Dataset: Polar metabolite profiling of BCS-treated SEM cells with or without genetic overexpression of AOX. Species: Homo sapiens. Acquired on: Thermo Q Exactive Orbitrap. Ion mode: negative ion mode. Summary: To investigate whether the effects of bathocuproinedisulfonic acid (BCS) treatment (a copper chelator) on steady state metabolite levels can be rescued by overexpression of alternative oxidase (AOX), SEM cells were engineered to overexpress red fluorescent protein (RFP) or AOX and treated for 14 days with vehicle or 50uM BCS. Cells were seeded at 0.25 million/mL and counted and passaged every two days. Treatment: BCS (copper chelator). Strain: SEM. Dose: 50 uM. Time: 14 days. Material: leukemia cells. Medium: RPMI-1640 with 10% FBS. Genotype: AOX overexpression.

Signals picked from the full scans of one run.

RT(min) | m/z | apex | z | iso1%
12.47 | 375.038 | 9.6e4 | - | -
12.47 | 278.998 | 9.0e4 | - | -
12.47 | 322.980 | 9.0e4 | - | -
12.47 | 234.158 | 6.6e4 | - | -
12.49 | 257.981 | 3.8e5 | - | -
12.49 | 364.991 | 3.8e5 | - | -
12.49 | 307.989 | 1.1e5 | - | -
12.50 | 219.968 | 5.2e5 | - | -
12.50 | 458.902 | 3.4e5 | - | -
12.50 | 239.060 | 2.0e5 | - | -
12.50 | 349.041 | 1.7e5 | - | -
12.50 | 236.997 | 1.4e5 | - | -
12.50 | 259.961 | 1.2e5 | - | -
12.50 | 92.022 | 1.0e5 | - | -
12.50 | 500.972 | 9.6e4 | - | -
12.50 | 380.052 | 9.2e4 | - | -
12.50 | 263.475 | 7.8e4 | - | -
12.50 | 408.046 | 6.5e4 | - | -
12.52 | 440.945 | 9.5e4 | - | -
12.52 | 185.112 | 1.2e5 | - | -
12.52 | 337.041 | 9.1e4 | - | -
12.52 | 276.983 | 8.5e4 | - | -
12.55 | 117.019 | 5.7e5 | - | -
12.55 | 171.987 | 9.2e4 | - | -
12.55 | 149.009 | 8.1e4 | - | -
12.55 | 183.103 | 8.0e4 | - | -
12.55 | 326.060 | 7.4e4 | - | -
12.55 | 169.087 | 7.3e4 | - | -
12.57 | 304.079 | 3.1e5 | 1 | 12
12.57 | 85.029 | 5.1e5 | - | -
12.57 | 182.009 | 1.6e5 | - | -
12.57 | 286.068 | 9.6e4 | - | -
12.57 | 166.014 | 9.4e4 | - | -
12.57 | 198.066 | 7.9e4 | - | -
12.57 | 354.960 | 6.6e4 | - | -
12.60 | 319.031 | 3.0e5 | 1 | 15
12.60 | 286.919 | 2.1e5 | - | -
12.60 | 73.029 | 1.6e5 | - | -
12.60 | 154.003 | 1.2e5 | - | -
12.60 | 185.155 | 1.1e5 | - | -
12.60 | 461.057 | 9.9e4 | - | -
12.60 | 250.144 | 7.3e4 | - | -
12.62 | 130.023 | 1.5e5 | - | -
12.62 | 339.057 | 1.3e5 | - | -
12.65 | 112.988 | 2.2e5 | - | -
12.65 | 185.987 | 8.1e4 | - | -
12.65 | 96.960 | 7.1e4 | - | -
12.68 | 185.082 | 1.1e5 | - | -
12.68 | 150.002 | 7.8e4 | - | -
12.68 | 198.060 | 7.4e4 | - | -
12.70 | 89.024 | 7.7e5 | - | -
12.70 | 391.032 | 7.4e5 | - | -
12.70 | 138.986 | 6.1e5 | - | -
12.70 | 229.986 | 4.0e5 | - | -
12.70 | 570.997 | 3.8e5 | - | -
12.70 | 359.043 | 3.7e5 | - | -
12.70 | 351.057 | 3.3e5 | 1 | 12
12.70 | 88.988 | 2.7e5 | - | -
12.70 | 260.992 | 2.5e5 | - | -
12.70 | 350.975 | 2.0e5 | - | -
12.70 | 275.013 | 1.9e5 | - | -
12.70 | 393.049 | 1.9e5 | 1 | 8
12.70 | 175.033 | 1.9e5 | - | -
12.70 | 375.038 | 1.6e5 | - | -
12.70 | 367.052 | 1.6e5 | 1 | 18
12.70 | 133.014 | 1.6e5 | - | -
12.70 | 179.056 | 1.5e5 | - | -
12.70 | 175.016 | 1.4e5 | - | -
12.70 | 362.993 | 1.4e5 | - | -
12.70 | 122.025 | 1.4e5 | - | -
12.70 | 175.031 | 1.4e5 | - | -
12.70 | 388.945 | 1.3e5 | - | -
12.70 | 592.940 | 1.2e5 | - | -
12.70 | 146.046 | 1.1e5 | - | -
12.70 | 321.001 | 1.0e5 | - | -
12.70 | 197.007 | 1.0e5 | - | -
12.70 | 144.111 | 9.9e4 | - | -
12.70 | 177.092 | 9.5e4 | - | -
12.70 | 185.118 | 9.5e4 | - | -
12.70 | 373.039 | 9.0e4 | - | -
12.70 | 114.019 | 8.9e4 | - | -
12.70 | 213.186 | 8.5e4 | - | -
12.70 | 426.937 | 8.1e4 | - | -
12.70 | 127.040 | 7.0e4 | - | -
12.70 | 357.027 | 6.7e4 | - | -
12.70 | 410.959 | 6.4e4 | - | -
12.70 | 93.019 | 6.1e4 | - | -
12.70 | 175.086 | 6.1e4 | - | -
12.70 | 174.017 | 6.1e4 | - | -
12.70 | 118.998 | 6.1e4 | - | -
12.73 | 142.999 | 8.8e4 | - | -
12.73 | 516.965 | 8.3e4 | - | -
12.73 | 197.997 | 7.2e4 | - | -
12.75 | 416.946 | 9.7e4 | - | -
12.75 | 422.087 | 8.1e4 | - | -
12.75 | 503.981 | 6.5e4 | - | -
12.75 | 565.098 | 7.9e4 | 1 | 27
12.80 | 111.009 | 6.4e5 | - | -
12.80 | 147.030 | 5.9e5 | - | -
12.80 | 112.988 | 2.9e5 | - | -
12.80 | 173.082 | 7.2e4 | - | -
12.80 | 131.071 | 6.4e4 | - | -
12.83 | 116.983 | 1.2e6 | - | -
12.83 | 201.113 | 6.8e4 | - | -
12.86 | 178.992 | 6.6e4 | - | -
12.86 | 408.042 | 6.1e4 | - | -
12.88 | 172.025 | 8.8e5 | 1 | 6
12.88 | 125.024 | 4.8e5 | 1 | 7
12.88 | 337.041 | 1.3e5 | 1 | 12
12.88 | 169.014 | 1.1e5 | - | -
12.88 | 97.029 | 1.1e5 | - | -
12.91 | 392.047 | 4.2e5 | - | -
12.91 | 257.981 | 1.4e5 | - | -
12.93 | 356.026 | 6.9e4 | - | -
12.96 | 138.020 | 1.5e6 | - | -
12.98 | 361.041 | 9.0e4 | - | -
12.98 | 312.036 | 7.9e5 | 1 | 12
12.98 | 112.988 | 1.9e5 | - | -
13.03 | 415.873 | 1.1e5 | - | -
13.04 | 160.893 | 2.4e5 | - | -
13.04 | 159.894 | 2.3e5 | - | -
13.04 | 418.872 | 1.5e5 | - | -
13.04 | 417.871 | 8.5e4 | - | -
13.06 | 240.871 | 8.8e5 | - | -
13.06 | 238.870 | 6.0e5 | - | -
13.06 | 237.871 | 5.4e5 | - | -
13.06 | 162.893 | 3.7e5 | - | -
13.06 | 242.873 | 3.4e5 | - | -
13.06 | 239.871 | 3.2e5 | - | -
13.06 | 156.895 | 2.0e5 | - | -
13.06 | 421.872 | 2.0e5 | 1 | 11
13.06 | 579.028 | 1.6e5 | 1 | 20
13.06 | 419.871 | 1.6e5 | - | -
13.06 | 158.893 | 1.4e5 | - | -
13.06 | 420.873 | 9.9e4 | - | -
13.06 | 271.472 | 9.5e4 | - | -
13.08 | 521.983 | 6.9e5 | 1 | 12
13.08 | 234.872 | 5.2e5 | - | -
13.08 | 543.951 | 3.4e5 | 1 | 28
13.08 | 236.870 | 3.4e5 | - | -
13.09 | 229.959 | 2.1e5 | - | -
13.09 | 164.895 | 1.5e5 | - | -
13.09 | 161.894 | 1.4e5 | - | -
13.09 | 318.848 | 1.0e5 | - | -
13.11 | 315.848 | 6.5e4 | - | -
13.11 | 138.020 | 1.5e6 | - | -
13.11 | 89.024 | 7.2e5 | - | -
13.11 | 349.041 | 5.1e5 | 1 | 14
13.11 | 499.849 | 1.6e5 | 1 | 22
13.11 | 497.848 | 1.4e5 | - | -
13.11 | 496.849 | 1.2e5 | - | -
13.11 | 493.850 | 8.5e4 | - | -
13.11 | 498.849 | 8.4e4 | - | -
13.11 | 199.097 | 6.8e4 | - | -
13.11 | 495.848 | 6.7e4 | - | -
13.14 | 189.004 | 1.4e6 | 1 | 7
13.14 | 257.981 | 3.1e5 | - | -
13.17 | 187.098 | 9.3e4 | - | -
13.17 | 208.976 | 8.7e4 | - | -
13.17 | 163.061 | 7.4e4 | - | -
13.17 | 175.033 | 6.4e4 | - | -
13.19 | 112.988 | 2.1e5 | - | -
13.19 | 316.848 | 7.2e4 | - | -
13.22 | 75.009 | 5.3e5 | - | -
13.22 | 347.026 | 4.4e5 | 1 | 16
13.22 | 137.024 | 7.7e4 | - | -
13.22 | 187.966 | 7.6e4 | - | -
13.29 | 257.981 | 7.8e4 | - | -
13.37 | 215.997 | 8.2e4 | - | -
13.42 | 89.024 | 6.4e5 | - | -
13.42 | 337.041 | 7.2e4 | - | -
13.42 | 136.964 | 6.8e4 | - | -
13.48 | 147.030 | 5.6e5 | - | -
13.50 | 112.988 | 1.8e5 | - | -
13.50 | 93.001 | 8.2e4 | - | -
13.55 | 231.948 | 1.3e5 | - | -
13.66 | 153.112 | 1.3e5 | - | -
13.68 | 75.009 | 5.2e5 | - | -
13.68 | 110.025 | 3.8e5 | - | -
13.71 | 229.976 | 1.8e5 | - | -
13.71 | 345.058 | 1.8e5 | - | -
13.71 | 205.160 | 9.7e4 | - | -
13.73 | 441.943 | 1.3e5 | - | -
13.75 | 240.051 | 6.8e5 | 1 | 11
13.75 | 447.942 | 1.9e5 | 1 | 15
13.75 | 445.941 | 1.6e5 | - | -
13.75 | 444.942 | 1.4e5 | - | -
13.75 | 502.013 | 1.3e5 | 1 | 24
13.75 | 446.943 | 9.0e4 | - | -
13.75 | 443.942 | 6.7e4 | - | -
13.76 | 342.045 | 7.2e5 | 1 | 13
13.76 | 663.116 | 2.1e5 | 1 | 26
13.76 | 216.051 | 2.1e5 | - | -
13.76 | 424.036 | 1.5e5 | 1 | 17
13.76 | 685.100 | 1.1e5 | 1 | 27
13.76 | 284.041 | 6.5e4 | - | -
13.78 | 364.027 | 1.8e5 | - | -
13.78 | 358.018 | 8.7e4 | - | -
13.78 | 89.024 | 6.7e5 | 1 | 5
13.78 | 111.009 | 5.8e5 | - | -
